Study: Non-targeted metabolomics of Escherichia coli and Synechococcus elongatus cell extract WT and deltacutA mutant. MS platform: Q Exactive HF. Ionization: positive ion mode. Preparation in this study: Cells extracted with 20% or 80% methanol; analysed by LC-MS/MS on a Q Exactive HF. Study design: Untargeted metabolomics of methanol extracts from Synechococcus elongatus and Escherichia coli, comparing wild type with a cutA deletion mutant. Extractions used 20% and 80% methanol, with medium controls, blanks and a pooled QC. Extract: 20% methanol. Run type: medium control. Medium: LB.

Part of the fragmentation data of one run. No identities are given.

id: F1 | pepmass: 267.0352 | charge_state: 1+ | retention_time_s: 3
# mz | rel_int
73.047 | 1000
91.058 | 830
229.001 | 380
252.983 | 269
267.035 | 225
265.020 | 222
227.022 | 110
251.004 | 82
247.013 | 54
225.043 | 53
211.027 | 50
248.988 | 43
114.074 | 40
75.027 | 28

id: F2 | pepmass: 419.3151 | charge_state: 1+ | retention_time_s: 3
# mz | rel_int
71.086 | 1000
149.023 | 789
85.102 | 556
57.071 | 431
221.935 | 69
194.956 | 38
175.147 | 34

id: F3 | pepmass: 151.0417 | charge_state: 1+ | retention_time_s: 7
# mz | rel_int
100.936 | 1000
151.040 | 616
95.086 | 523
109.065 | 392
75.044 | 369
123.081 | 363
109.102 | 342

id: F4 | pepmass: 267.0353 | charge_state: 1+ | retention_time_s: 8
# mz | rel_int
73.047 | 1000
91.058 | 918
253.983 | 365
230.001 | 356
74.047 | 251
229.003 | 213
92.057 | 203
74.051 | 153
71.005 | 132
252.005 | 126
228.022 | 112
252.983 | 63
212.028 | 60
249.990 | 58

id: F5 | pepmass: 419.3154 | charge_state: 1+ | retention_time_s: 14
# mz | rel_int
71.086 | 1000
149.023 | 884
57.071 | 493
85.102 | 432
305.753 | 47
250.784 | 42
389.938 | 40
387.735 | 35
102.042 | 33

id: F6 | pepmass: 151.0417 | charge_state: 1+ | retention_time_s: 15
# mz | rel_int
95.086 | 1000
151.042 | 985
100.936 | 864
93.055 | 717
73.047 | 597
123.080 | 579
81.071 | 510
75.044 | 434
109.102 | 431
95.034 | 428
93.070 | 404
109.065 | 354
104.900 | 337
86.923 | 329

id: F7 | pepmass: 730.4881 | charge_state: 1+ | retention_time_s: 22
# mz | rel_int
74.097 | 1000
183.162 | 904
185.159 | 159
147.185 | 157
216.770 | 138
303.340 | 56
401.295 | 43
57.033 | 33
552.727 | 33
112.077 | 32
241.195 | 31
303.139 | 30
563.092 | 29
68.972 | 29

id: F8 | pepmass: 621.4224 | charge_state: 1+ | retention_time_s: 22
# mz | rel_int
74.097 | 1000
183.162 | 447
185.160 | 132
147.186 | 81
224.208 | 37
381.102 | 30
360.712 | 27
110.035 | 27
87.044 | 27

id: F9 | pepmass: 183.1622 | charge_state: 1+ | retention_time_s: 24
# mz | rel_int
74.097 | 1000
164.984 | 356
152.940 | 144
138.924 | 128
120.914 | 107
57.070 | 95
90.904 | 81
146.974 | 81
108.914 | 78
126.924 | 75
134.929 | 73
116.966 | 48
164.940 | 41
142.982 | 21

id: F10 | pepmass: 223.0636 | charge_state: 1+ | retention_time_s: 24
# mz | rel_int
149.012 | 1000
131.002 | 392
223.066 | 322
167.023 | 248
56.965 | 172
73.047 | 164
209.012 | 164
91.058 | 148
207.033 | 90
172.028 | 67
100.991 | 63
93.055 | 52
112.991 | 50

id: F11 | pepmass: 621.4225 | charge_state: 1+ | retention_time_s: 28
# mz | rel_int
74.097 | 1000
183.162 | 479
185.159 | 116
147.186 | 92
221.971 | 61
335.840 | 26
132.827 | 26
416.778 | 24

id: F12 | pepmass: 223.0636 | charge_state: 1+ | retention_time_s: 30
# mz | rel_int
149.012 | 1000
131.002 | 460
223.066 | 365
209.012 | 298
167.022 | 242
56.965 | 229
207.032 | 194
73.047 | 167
91.058 | 154
172.028 | 84
100.991 | 67
93.055 | 51
112.991 | 48
98.976 | 39

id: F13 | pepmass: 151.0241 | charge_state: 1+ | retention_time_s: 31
# mz | rel_int
151.024 | 1000
133.035 | 801
123.080 | 510
95.086 | 350
89.894 | 302
105.070 | 285
103.024 | 244
93.036 | 241
64.889 | 240

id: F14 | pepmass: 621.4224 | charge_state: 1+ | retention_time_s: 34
# mz | rel_int
74.097 | 1000
183.162 | 529
185.159 | 158
147.186 | 117
303.331 | 53
185.175 | 30
81.012 | 26
245.146 | 25
257.212 | 24
100.019 | 23

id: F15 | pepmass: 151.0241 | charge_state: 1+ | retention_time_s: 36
# mz | rel_int
133.035 | 1000
151.024 | 1000
109.065 | 493
95.086 | 457
123.081 | 424
81.071 | 423
105.071 | 297

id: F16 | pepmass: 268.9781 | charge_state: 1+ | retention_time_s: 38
# mz | rel_int
268.977 | 1000
216.747 | 187
149.012 | 104
177.006 | 88
131.001 | 49
195.018 | 41
167.022 | 28
172.973 | 21
69.993 | 20
89.918 | 18

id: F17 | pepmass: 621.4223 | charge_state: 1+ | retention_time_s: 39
# mz | rel_int
74.097 | 1000
183.162 | 489
216.882 | 161
185.159 | 120
147.186 | 84
303.323 | 46
216.269 | 26
217.081 | 25
353.432 | 24
271.301 | 23
55.005 | 22
146.977 | 22

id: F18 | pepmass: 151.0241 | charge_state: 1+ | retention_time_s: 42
# mz | rel_int
151.024 | 1000
133.034 | 613
81.070 | 412
123.081 | 364
95.049 | 351
67.055 | 343
95.086 | 325
109.065 | 316
73.913 | 260

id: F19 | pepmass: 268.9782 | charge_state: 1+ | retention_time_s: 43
# mz | rel_int
268.977 | 1000
177.007 | 95
149.012 | 91
220.229 | 61
131.001 | 50
195.017 | 32
167.022 | 23
73.047 | 22

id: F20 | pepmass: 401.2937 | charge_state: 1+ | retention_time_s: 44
# mz | rel_int
74.097 | 1000
216.776 | 135
183.163 | 127
147.186 | 56
216.751 | 36
303.343 | 29
303.311 | 28
201.815 | 22

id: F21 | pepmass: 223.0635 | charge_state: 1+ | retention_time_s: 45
# mz | rel_int
149.012 | 1000
131.002 | 432
223.065 | 395
209.011 | 276
167.023 | 248
207.031 | 213
56.965 | 202
91.058 | 177
73.047 | 167
93.055 | 55
100.991 | 52
112.991 | 52
75.044 | 45
215.853 | 36

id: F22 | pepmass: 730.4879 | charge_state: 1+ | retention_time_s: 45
# mz | rel_int
74.097 | 1000
183.162 | 900
185.160 | 184
147.186 | 180
401.295 | 34
292.229 | 32
577.146 | 29
377.919 | 28
282.709 | 26
270.997 | 25
98.915 | 23
66.067 | 23

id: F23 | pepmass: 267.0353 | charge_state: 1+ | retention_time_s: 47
# mz | rel_int
73.047 | 1000
91.058 | 890
229.001 | 368
252.983 | 236
265.020 | 236
267.032 | 208
227.023 | 141
117.996 | 123
194.997 | 112

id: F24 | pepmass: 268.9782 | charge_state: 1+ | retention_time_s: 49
# mz | rel_int
268.977 | 1000
177.007 | 138
149.012 | 132
131.001 | 69
80.948 | 57
167.022 | 46
195.018 | 42
132.988 | 32
82.945 | 26
62.982 | 24
55.068 | 22

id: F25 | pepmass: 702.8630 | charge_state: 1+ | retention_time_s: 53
# mz | rel_int
226.951 | 1000
90.977 | 677
158.964 | 569
362.926 | 61
294.938 | 24

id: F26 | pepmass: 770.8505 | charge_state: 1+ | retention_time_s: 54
# mz | rel_int
226.951 | 1000
90.977 | 591
158.964 | 513
362.926 | 113
294.938 | 38

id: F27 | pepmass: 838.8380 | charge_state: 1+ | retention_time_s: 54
# mz | rel_int
226.951 | 1000
158.964 | 512
90.977 | 488
362.926 | 195
430.914 | 56
294.939 | 52
244.870 | 36
312.859 | 26
254.899 | 25

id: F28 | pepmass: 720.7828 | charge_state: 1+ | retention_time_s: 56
# mz | rel_int
80.948 | 1000
216.922 | 577
96.922 | 515
244.870 | 452
206.894 | 415
90.977 | 348
98.920 | 243
302.829 | 230
218.093 | 216
196.865 | 168
264.853 | 152
82.945 | 149
304.827 | 138
254.824 | 134

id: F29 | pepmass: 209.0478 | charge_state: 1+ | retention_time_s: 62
# mz | rel_int
135.023 | 1000
106.989 | 635
150.974 | 597
186.949 | 580

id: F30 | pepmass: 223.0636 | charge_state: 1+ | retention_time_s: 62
# mz | rel_int
164.930 | 1000
223.064 | 137
209.011 | 54
207.033 | 53
91.058 | 53
159.063 | 47
73.047 | 41
209.047 | 25

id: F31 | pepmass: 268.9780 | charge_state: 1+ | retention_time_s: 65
# mz | rel_int
268.977 | 1000
164.930 | 80
80.948 | 51

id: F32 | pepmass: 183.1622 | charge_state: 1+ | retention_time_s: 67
# mz | rel_int
74.097 | 1000
164.984 | 195
152.940 | 115
120.914 | 104
90.904 | 83
138.924 | 72
108.914 | 71
57.071 | 70
146.974 | 57
144.997 | 57
134.929 | 46
126.925 | 46
160.016 | 40
164.940 | 32

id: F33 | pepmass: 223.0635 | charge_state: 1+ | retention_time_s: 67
# mz | rel_int
164.930 | 1000
223.063 | 375
209.011 | 182
207.031 | 165
73.047 | 144
149.012 | 120
91.058 | 120
159.063 | 87
131.001 | 31
93.055 | 29
147.956 | 26
156.058 | 24

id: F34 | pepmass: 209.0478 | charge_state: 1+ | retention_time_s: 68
# mz | rel_int
135.023 | 1000
209.048 | 861
123.023 | 363
173.039 | 304
188.783 | 253
154.029 | 211
83.095 | 211
75.042 | 207

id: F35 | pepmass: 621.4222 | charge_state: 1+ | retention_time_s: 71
# mz | rel_int
74.097 | 1000
183.162 | 537
185.159 | 130
220.064 | 129
147.185 | 109
303.323 | 65
140.908 | 57

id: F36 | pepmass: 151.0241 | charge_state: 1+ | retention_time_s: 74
# mz | rel_int
133.035 | 1000
151.025 | 854
103.024 | 425
71.923 | 237
95.086 | 218

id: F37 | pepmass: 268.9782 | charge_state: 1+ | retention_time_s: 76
# mz | rel_int
268.977 | 1000
149.011 | 66
250.880 | 41
131.001 | 36
177.006 | 36
179.055 | 30
224.822 | 29

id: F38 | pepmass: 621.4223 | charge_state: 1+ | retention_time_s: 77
# mz | rel_int
74.097 | 1000
183.162 | 440
216.756 | 297
185.160 | 143
147.186 | 90
303.344 | 66
303.310 | 42
404.011 | 38
339.209 | 35

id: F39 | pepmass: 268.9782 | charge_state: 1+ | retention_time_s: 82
# mz | rel_int
268.977 | 1000
149.012 | 119
152.031 | 91
177.006 | 90
140.068 | 51
131.001 | 46
167.024 | 43
193.191 | 36
55.944 | 28

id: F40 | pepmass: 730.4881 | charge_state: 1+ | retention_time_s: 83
# mz | rel_int
74.097 | 1000
183.162 | 898
185.159 | 201
147.185 | 176
292.227 | 57
218.168 | 47
434.748 | 47
406.677 | 45
438.029 | 45
704.026 | 44
102.053 | 44
467.842 | 44
503.246 | 44
608.471 | 43

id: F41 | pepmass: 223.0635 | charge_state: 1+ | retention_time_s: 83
# mz | rel_int
149.012 | 1000
131.002 | 408
223.065 | 388
167.022 | 256
209.012 | 239
207.033 | 183
91.058 | 173
73.047 | 150
56.965 | 141
164.930 | 77
112.991 | 74
172.027 | 59
71.053 | 46
93.054 | 44

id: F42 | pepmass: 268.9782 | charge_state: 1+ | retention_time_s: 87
# mz | rel_int
268.977 | 1000
177.007 | 105
149.012 | 73
220.231 | 66
131.002 | 54
167.023 | 39
68.047 | 27
195.017 | 26
75.904 | 24
142.171 | 24

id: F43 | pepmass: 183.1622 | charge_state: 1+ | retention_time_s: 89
# mz | rel_int
74.097 | 1000
164.985 | 276
120.914 | 130
152.940 | 126
90.904 | 98
108.914 | 94
138.924 | 93
57.070 | 89
146.974 | 82
116.965 | 71
126.924 | 61
134.929 | 61
164.940 | 41
113.964 | 31

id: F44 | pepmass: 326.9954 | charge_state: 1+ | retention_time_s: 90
# mz | rel_int
229.018 | 1000
199.008 | 444
154.982 | 284
228.980 | 236
211.008 | 212
180.998 | 109
246.989 | 96
172.993 | 80
142.983 | 45
208.027 | 39
155.826 | 37
154.943 | 37

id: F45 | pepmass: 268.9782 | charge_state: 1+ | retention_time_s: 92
# mz | rel_int
268.978 | 1000
177.006 | 92
149.012 | 89
131.001 | 85
222.836 | 52
222.815 | 32
86.064 | 31

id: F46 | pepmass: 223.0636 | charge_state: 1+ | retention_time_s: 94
# mz | rel_int
149.012 | 1000
131.002 | 405
223.065 | 369
167.022 | 289
209.012 | 235
56.966 | 227
207.033 | 193
73.047 | 160
91.058 | 156
164.930 | 155
112.992 | 85
172.027 | 64
75.044 | 54
100.991 | 46

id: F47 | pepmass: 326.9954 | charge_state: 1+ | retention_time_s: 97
# mz | rel_int
229.018 | 1000
199.008 | 470
154.982 | 255
211.008 | 159
228.978 | 155
180.998 | 97
246.989 | 94
154.943 | 62
172.953 | 54
172.993 | 50
142.982 | 50
226.804 | 44
181.189 | 43

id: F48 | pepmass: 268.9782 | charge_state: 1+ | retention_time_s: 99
# mz | rel_int
268.977 | 1000
177.006 | 102
149.011 | 84
222.829 | 54
131.001 | 53
183.805 | 33
179.016 | 33
89.026 | 29

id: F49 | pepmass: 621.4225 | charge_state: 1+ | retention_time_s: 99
# mz | rel_int
74.097 | 1000
183.162 | 440
218.028 | 145
185.159 | 131
147.185 | 97
303.338 | 55
369.197 | 48
201.047 | 40
519.175 | 39
97.002 | 34
267.718 | 33
552.637 | 33

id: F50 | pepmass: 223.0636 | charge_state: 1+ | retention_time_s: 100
# mz | rel_int
149.012 | 1000
131.002 | 394
223.066 | 251
167.023 | 244
56.965 | 204
209.011 | 181
91.058 | 179
207.033 | 156
73.047 | 145
164.929 | 74
93.054 | 70
112.991 | 53
100.991 | 49
172.027 | 44

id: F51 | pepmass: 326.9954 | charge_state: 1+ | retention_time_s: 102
# mz | rel_int
229.019 | 1000
199.008 | 535
228.981 | 219
211.007 | 184
154.981 | 174
180.997 | 140
246.988 | 85
168.997 | 75
172.993 | 63
154.942 | 58
136.931 | 57
260.069 | 53
147.986 | 48

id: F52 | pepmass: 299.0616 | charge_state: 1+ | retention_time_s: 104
# mz | rel_int
299.061 | 1000
283.029 | 190
285.028 | 124
222.830 | 98
281.051 | 78
266.999 | 65
68.925 | 46
268.998 | 46
241.783 | 43
275.713 | 41
89.891 | 41
57.057 | 38
67.983 | 33

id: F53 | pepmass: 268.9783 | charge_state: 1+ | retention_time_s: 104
# mz | rel_int
268.977 | 1000
149.012 | 122
177.006 | 115
91.058 | 45
167.021 | 41
195.018 | 40
224.235 | 35
131.002 | 33
138.056 | 29

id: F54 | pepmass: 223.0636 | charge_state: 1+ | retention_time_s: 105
# mz | rel_int
149.012 | 1000
131.002 | 411
223.065 | 364
167.023 | 213
209.011 | 179
56.966 | 167
207.032 | 167
91.058 | 153
216.860 | 141
73.047 | 122
216.887 | 121
172.028 | 55
100.991 | 54
112.991 | 48

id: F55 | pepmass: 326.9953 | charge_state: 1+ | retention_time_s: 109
# mz | rel_int
229.018 | 1000
199.008 | 440
211.008 | 287
154.982 | 251
228.979 | 134
246.989 | 127
180.998 | 122
172.992 | 69
168.998 | 68
323.686 | 58
259.794 | 57

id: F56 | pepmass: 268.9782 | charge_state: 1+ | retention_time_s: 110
# mz | rel_int
268.978 | 1000
149.012 | 113
177.006 | 101
131.001 | 80
219.995 | 63
195.019 | 37
113.959 | 28
242.016 | 27

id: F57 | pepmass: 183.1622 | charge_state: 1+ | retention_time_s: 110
# mz | rel_int
74.097 | 1000
164.984 | 206
152.940 | 115
120.914 | 112
138.925 | 89
57.071 | 77
108.914 | 75
90.904 | 65
146.974 | 56
126.924 | 56
134.929 | 55
116.966 | 51
170.977 | 43
155.975 | 22

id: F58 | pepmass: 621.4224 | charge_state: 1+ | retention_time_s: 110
# mz | rel_int
74.097 | 1000
183.162 | 529
218.011 | 156
185.159 | 144
147.185 | 85
303.323 | 39
68.928 | 28
218.919 | 27
291.801 | 25

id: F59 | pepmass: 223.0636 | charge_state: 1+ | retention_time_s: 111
# mz | rel_int
149.012 | 1000
131.001 | 372
223.066 | 275
216.875 | 243
209.011 | 243
167.022 | 208
56.965 | 191
73.047 | 141
207.033 | 131
91.058 | 129
172.028 | 49
100.991 | 48
61.899 | 35
75.044 | 31

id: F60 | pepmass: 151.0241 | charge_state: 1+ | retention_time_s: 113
# mz | rel_int
151.024 | 1000
133.034 | 977
103.024 | 591
105.070 | 400

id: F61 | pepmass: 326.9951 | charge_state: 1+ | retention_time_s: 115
# mz | rel_int
229.018 | 1000
199.007 | 436
211.008 | 229
154.982 | 228
228.977 | 155
180.997 | 75
246.988 | 75
172.992 | 70
127.005 | 62
137.165 | 53

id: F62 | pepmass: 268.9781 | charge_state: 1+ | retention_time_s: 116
# mz | rel_int
268.978 | 1000
177.006 | 122
149.012 | 122
131.002 | 73
195.017 | 60
224.232 | 39
167.023 | 37
161.090 | 31
73.047 | 30

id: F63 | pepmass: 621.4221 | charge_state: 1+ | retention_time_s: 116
# mz | rel_int
74.097 | 1000
183.162 | 529
185.160 | 126
147.186 | 103
223.076 | 43
113.950 | 30
309.992 | 29
484.769 | 26
66.952 | 26
351.690 | 26

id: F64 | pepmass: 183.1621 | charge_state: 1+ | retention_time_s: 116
# mz | rel_int
74.097 | 1000
164.985 | 209
152.940 | 100
57.071 | 82
90.904 | 64
120.914 | 62
138.924 | 55
108.914 | 54
146.974 | 50
116.966 | 44
126.924 | 43
170.976 | 30
134.930 | 29
90.948 | 20

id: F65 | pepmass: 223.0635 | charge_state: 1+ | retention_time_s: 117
# mz | rel_int
149.012 | 1000
131.002 | 425
223.066 | 358
167.022 | 232
56.965 | 210
209.011 | 210
73.047 | 198
207.032 | 184
91.057 | 170
112.991 | 64
100.991 | 58
172.028 | 44
98.975 | 42
188.130 | 37

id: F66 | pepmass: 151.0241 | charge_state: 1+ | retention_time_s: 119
# mz | rel_int
133.035 | 1000
151.024 | 792
95.086 | 257
109.065 | 247
59.997 | 191

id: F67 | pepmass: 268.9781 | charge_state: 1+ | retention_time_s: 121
# mz | rel_int
268.977 | 1000
177.006 | 127
149.012 | 124
131.001 | 99
219.999 | 57
219.975 | 46
195.017 | 43
73.047 | 41

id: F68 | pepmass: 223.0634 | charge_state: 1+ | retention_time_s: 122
# mz | rel_int
149.012 | 1000
131.002 | 379
223.065 | 330
167.022 | 245
56.965 | 204
209.012 | 164
73.047 | 150
207.033 | 137
91.058 | 123
218.148 | 120
98.976 | 52
75.044 | 36
109.135 | 35
55.948 | 30

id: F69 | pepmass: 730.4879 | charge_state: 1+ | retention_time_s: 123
# mz | rel_int
74.097 | 1000
183.162 | 920
185.158 | 169
147.185 | 115
433.161 | 39
417.434 | 36
270.008 | 36
215.808 | 33
450.072 | 31
136.968 | 30

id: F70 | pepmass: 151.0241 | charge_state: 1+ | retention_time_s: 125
# mz | rel_int
151.024 | 1000
133.035 | 567
109.065 | 226
105.070 | 160

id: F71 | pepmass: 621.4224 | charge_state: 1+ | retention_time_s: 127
# mz | rel_int
74.097 | 1000
183.162 | 530
216.758 | 227
185.159 | 136
147.185 | 102
303.345 | 43
303.310 | 36
454.108 | 28

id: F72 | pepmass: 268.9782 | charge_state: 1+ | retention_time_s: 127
# mz | rel_int
268.977 | 1000
177.006 | 112
149.012 | 97
219.174 | 84
131.001 | 69
195.017 | 48
219.153 | 31
166.885 | 30
73.047 | 24

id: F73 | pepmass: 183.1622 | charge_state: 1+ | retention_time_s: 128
# mz | rel_int
74.097 | 1000
164.984 | 191
152.940 | 96
57.071 | 81
120.914 | 75
90.904 | 74
138.924 | 68
146.974 | 60
126.924 | 56
108.914 | 53
116.965 | 36
134.929 | 35
155.974 | 30
170.977 | 25

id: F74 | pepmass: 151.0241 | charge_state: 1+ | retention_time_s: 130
# mz | rel_int
133.035 | 1000
151.024 | 852
81.070 | 317
103.024 | 267
55.997 | 221

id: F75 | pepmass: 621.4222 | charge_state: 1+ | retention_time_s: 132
# mz | rel_int
74.097 | 1000
183.162 | 571
216.763 | 212
185.159 | 144
147.186 | 99
303.327 | 71
114.018 | 30
548.410 | 28

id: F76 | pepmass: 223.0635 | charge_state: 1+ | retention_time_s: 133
# mz | rel_int
149.012 | 1000
131.002 | 549
223.065 | 343
209.011 | 272
167.023 | 264
73.047 | 191
91.058 | 188
56.965 | 182
207.033 | 175
218.026 | 113
218.001 | 87
172.028 | 62
100.991 | 60
98.975 | 54

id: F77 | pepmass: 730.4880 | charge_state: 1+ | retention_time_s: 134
# mz | rel_int
183.162 | 1000
74.097 | 886
185.159 | 156
147.185 | 93
292.227 | 65
251.895 | 44
224.244 | 40
169.148 | 37
360.039 | 37
309.147 | 36
128.972 | 34
110.900 | 32

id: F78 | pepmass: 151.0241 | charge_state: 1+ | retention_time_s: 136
# mz | rel_int
133.035 | 1000
151.024 | 730
109.066 | 246
97.008 | 242

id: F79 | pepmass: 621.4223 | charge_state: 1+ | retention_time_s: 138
# mz | rel_int
74.097 | 1000
183.162 | 481
185.159 | 108
147.185 | 90
220.849 | 76
73.962 | 26
60.020 | 25

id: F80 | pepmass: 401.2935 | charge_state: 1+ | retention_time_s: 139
# mz | rel_int
74.097 | 1000
183.162 | 154
218.187 | 101
147.186 | 34
303.337 | 30
85.088 | 22

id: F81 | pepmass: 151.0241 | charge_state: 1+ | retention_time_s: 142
# mz | rel_int
133.034 | 1000
151.025 | 734
109.065 | 336
81.071 | 302

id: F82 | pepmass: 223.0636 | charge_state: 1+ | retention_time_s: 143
# mz | rel_int
149.012 | 1000
131.002 | 436
223.065 | 403
216.764 | 305
167.023 | 255
209.011 | 210
56.965 | 175
207.033 | 162
73.047 | 137
91.058 | 137
172.028 | 80
93.054 | 49
100.991 | 47
112.991 | 46

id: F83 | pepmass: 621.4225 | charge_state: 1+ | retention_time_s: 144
# mz | rel_int
74.097 | 1000
183.162 | 474
185.159 | 132
147.186 | 72
220.840 | 58
564.058 | 27
452.334 | 25
264.822 | 25
343.742 | 23

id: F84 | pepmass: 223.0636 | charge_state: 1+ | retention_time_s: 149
# mz | rel_int
149.012 | 1000
131.002 | 469
223.065 | 413
167.023 | 229
209.011 | 188
56.965 | 185
73.048 | 181
91.058 | 177
207.033 | 131
112.991 | 88
100.991 | 65
93.055 | 65
98.976 | 46
199.801 | 41

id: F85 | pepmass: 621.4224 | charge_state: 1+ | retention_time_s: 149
# mz | rel_int
74.097 | 1000
183.162 | 518
218.016 | 130
147.186 | 124
185.159 | 101
303.314 | 49
362.693 | 29
405.662 | 29

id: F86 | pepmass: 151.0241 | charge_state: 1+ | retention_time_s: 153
# mz | rel_int
151.024 | 1000
133.035 | 961
95.086 | 376
103.024 | 285
124.909 | 268
109.065 | 254
67.055 | 245
120.006 | 245

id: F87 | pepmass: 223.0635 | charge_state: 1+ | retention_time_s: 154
# mz | rel_int
149.012 | 1000
223.065 | 366
131.002 | 303
167.022 | 260
209.012 | 225
207.032 | 200
91.058 | 182
56.966 | 176
73.047 | 162
112.992 | 64
172.029 | 54
100.991 | 50
119.002 | 48
214.035 | 46

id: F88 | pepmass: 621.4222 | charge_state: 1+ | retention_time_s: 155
# mz | rel_int
74.097 | 1000
183.162 | 523
218.016 | 137
185.159 | 125
147.185 | 98
303.336 | 46
112.902 | 29
237.090 | 28

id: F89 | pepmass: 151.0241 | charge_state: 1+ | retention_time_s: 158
# mz | rel_int
133.034 | 1000
151.024 | 881
69.962 | 261

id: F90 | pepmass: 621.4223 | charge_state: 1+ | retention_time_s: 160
# mz | rel_int
74.097 | 1000
183.162 | 485
185.159 | 133
147.186 | 101
447.317 | 25
90.909 | 24
54.026 | 23

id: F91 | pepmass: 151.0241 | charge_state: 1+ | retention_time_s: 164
# mz | rel_int
133.035 | 1000
151.024 | 970
103.024 | 337
95.086 | 319
85.932 | 257
